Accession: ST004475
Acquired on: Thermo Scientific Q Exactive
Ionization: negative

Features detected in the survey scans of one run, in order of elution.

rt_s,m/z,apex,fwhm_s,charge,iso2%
335,356.941,2.8e5,5,1,-
335,452.902,2.7e5,6,-,-
335,686.811,2.4e5,4,1,49
335,630.902,2.4e5,6,1,33
335,140.964,1.9e5,3,-,-
335,648.855,1.6e5,5,-,-
335,510.934,1.3e5,6,-,-
335,588.834,1.3e5,6,-,-
335,784.787,1.3e5,5,-,-
335,353.160,1.3e5,5,-,-
335,338.929,1.3e5,5,-,-
335,842.829,9.9e4,4,-,-
335,454.899,7.8e4,5,-,-
335,650.853,7.7e4,3,-,-
335,608.910,6.9e4,2,-,-
335,604.865,6.4e4,5,-,-
335,328.900,5.6e4,3,-,-
335,212.957,5.4e4,3,-,-
335,844.827,5.3e4,3,-,-
335,980.740,5.0e4,2,-,-
335,494.957,4.9e4,3,-,-
335,453.896,4.3e4,2,-,-
335,451.231,4.1e4,3,-,-
335,388.912,3.9e4,4,-,-
336,454.918,2.4e5,5,1,-
336,97.977,1.6e5,5,-,-
336,353.156,1.5e5,5,-,-
336,552.894,1.3e5,4,-,-
336,396.979,1.0e5,7,-,-
336,786.785,8.8e4,3,-,-
336,882.764,8.7e4,3,-,-
336,590.832,8.2e4,3,-,-
336,240.952,7.9e4,4,-,-
336,355.919,6.9e4,5,-,-
336,172.985,6.7e4,5,-,-
336,670.836,6.6e4,7,-,-
336,139.976,6.2e4,4,-,-
336,884.762,6.1e4,5,-,-
336,451.227,5.8e4,3,-,-
336,492.855,4.9e4,6,-,-
336,572.860,4.5e4,13,-,-
336,158.057,1.6e5,5,-,-
336,239.997,1.4e5,10,-,-
336,144.973,1.2e5,9,-,-
336,158.970,1.1e5,15,-,-
336,219.006,9.1e4,12,-,-
336,258.964,8.5e4,4,-,-
336,137.996,4.5e4,3,-,-
337,114.980,7.6e4,14,-,-
337,418.974,1.8e5,10,-,-
337,294.960,1.0e5,14,-,-
338,392.880,1.0e5,11,-,-
338,516.950,8.6e4,10,-,-
338,490.857,8.6e4,9,-,-
338,141.056,5.9e4,10,-,-
338,394.935,3.3e4,6,-,-
339,294.903,9.8e4,9,-,-
339,177.092,5.3e4,13,-,-
339,153.056,3.8e4,18,-,-
339,614.927,3.6e4,2,-,-
339,240.998,3.0e4,5,-,-
339,403.233,6.6e4,5,-,-
339,319.176,6.6e4,5,-,-
339,232.975,5.6e4,9,-,-
339,389.218,5.2e4,3,-,-
339,156.865,4.9e4,4,-,-
339,127.076,4.6e4,4,-,-
339,173.118,4.2e4,11,-,-
339,235.120,4.1e4,5,-,-
339,148.071,3.4e4,6,-,-
340,317.160,1.5e5,4,-,-
340,419.229,1.0e5,5,-,-
340,182.955,7.8e4,10,-,-
340,235.974,7.4e4,10,-,-
340,357.192,6.9e4,4,-,-
340,157.050,6.6e4,4,-,-
340,393.213,5.2e4,5,-,-
340,167.071,5.2e4,9,-,-
340,403.197,5.0e4,6,-,-
340,157.021,4.9e4,2,-,-
340,361.223,4.8e4,5,-,-
340,459.260,4.6e4,7,-,-
340,303.181,4.5e4,5,-,-
340,223.028,4.1e4,8,-,-
340,156.950,3.9e4,6,-,-
340,447.260,3.4e4,5,-,-
340,230.103,3.3e4,8,-,-
340,433.208,3.2e4,3,-,-
340,213.113,3.1e4,5,-,-
340,437.275,2.9e4,5,-,-
340,78.959,2.8e4,7,-,-
340,394.878,2.7e4,6,-,-
340,459.326,2.8e5,6,1,-
340,180.957,2.0e5,5,-,-
340,97.066,1.8e5,5,-,-
340,150.002,1.7e5,37,-,-
340,379.197,1.6e5,5,-,-
340,305.161,1.6e5,5,-,-
340,105.955,1.4e5,6,-,-
340,421.244,1.3e5,3,-,-
340,265.075,1.2e5,6,-,-
340,437.239,1.2e5,5,-,-
340,477.270,1.0e5,5,-,-
340,299.150,1.0e5,5,-,-
340,236.971,9.5e4,11,-,-
340,95.050,9.5e4,5,-,-
340,275.150,9.3e4,4,-,-
340,361.187,9.2e4,6,-,-
340,241.108,8.9e4,5,-,-
340,391.197,8.8e4,5,-,-
340,321.192,8.7e4,3,-,-
340,205.989,8.4e4,5,-,-
340,137.061,8.3e4,5,-,-
340,377.218,8.2e4,4,-,-
340,433.244,7.7e4,4,-,-
340,495.281,7.6e4,5,-,-
340,137.036,7.5e4,9,-,-
340,204.968,7.1e4,3,-,-
340,373.187,6.8e4,4,-,-
340,451.255,6.5e4,3,-,-
340,379.234,6.4e4,3,-,-
340,301.166,6.2e4,5,-,-
340,335.171,5.9e4,4,-,-
340,431.228,5.8e4,5,-,-
340,435.260,5.7e4,3,-,-
340,435.223,5.6e4,3,-,-
340,201.077,5.5e4,8,-,-
340,415.234,5.4e4,5,-,-
340,291.145,5.3e4,5,-,-
340,315.145,5.2e4,4,-,-
340,359.171,5.1e4,5,-,-
340,213.150,5.1e4,10,-,-
340,221.155,5.0e4,3,-,-
340,139.076,5.0e4,4,-,-
340,153.092,4.9e4,3,-,-
340,491.286,4.8e4,3,-,-
340,401.218,4.8e4,3,-,-
340,231.087,4.7e4,7,-,-
340,553.322,4.7e4,4,-,-
340,453.234,4.6e4,3,-,-
340,125.061,4.6e4,9,-,-
340,151.076,4.4e4,4,-,-
340,345.155,4.4e4,4,-,-
340,87.045,4.3e4,9,-,-
340,329.161,4.3e4,6,-,-
340,507.281,4.3e4,4,-,-
340,447.223,4.2e4,3,-,-
340,109.030,4.2e4,4,-,-
340,387.202,4.2e4,4,-,-
340,333.192,4.1e4,4,-,-
340,417.249,4.1e4,5,-,-
340,281.248,4.0e4,10,-,-
340,269.139,4.0e4,5,-,-
340,283.155,3.9e4,5,-,-
340,489.270,3.9e4,3,-,-
340,257.139,3.8e4,8,-,-
340,343.176,3.8e4,3,-,-
340,327.181,3.8e4,4,-,-
340,303.145,3.8e4,3,-,-
340,259.155,3.7e4,4,-,-
340,419.265,3.5e4,4,-,-
340,287.150,3.4e4,3,-,-
340,247.119,3.3e4,9,-,-
340,377.181,3.3e4,5,-,-
340,533.297,3.1e4,3,-,-
340,244.119,2.9e4,3,-,-
340,165.067,2.9e4,7,-,-
340,193.108,2.8e4,9,-,-
340,196.073,2.8e4,6,-,-
341,103.957,3.1e5,10,-,-
341,108.013,2.6e5,6,-,-
341,363.202,2.5e5,4,1,-
341,99.045,1.5e5,6,-,-
341,259.119,1.5e5,5,-,-
341,352.213,1.1e5,5,-,-
341,224.165,1.1e5,7,-,-
341,215.051,1.1e5,7,-,-
341,333.155,1.1e5,4,-,-
341,519.347,9.6e4,6,1,-
341,375.202,9.5e4,7,-,-
341,168.066,9.3e4,6,-,-
341,111.045,9.2e4,8,-,-
341,177.077,9.0e4,8,-,-
341,461.275,8.0e4,3,-,-
341,273.134,8.0e4,5,-,-
341,449.239,7.7e4,5,-,-
341,321.155,7.7e4,5,-,-
341,243.124,7.3e4,10,-,-
341,346.260,7.1e4,5,-,-
341,331.176,7.1e4,4,-,-
341,216.028,6.8e4,7,-,-
341,347.171,6.8e4,4,-,-
341,217.108,6.7e4,9,-,-
341,405.213,6.5e4,4,-,-
341,277.129,6.4e4,9,-,-
341,203.092,6.1e4,4,-,-
341,161.082,6.0e4,8,-,-
341,148.907,5.9e4,3,-,-
341,136.040,5.9e4,8,-,-
341,144.045,5.6e4,9,-,-
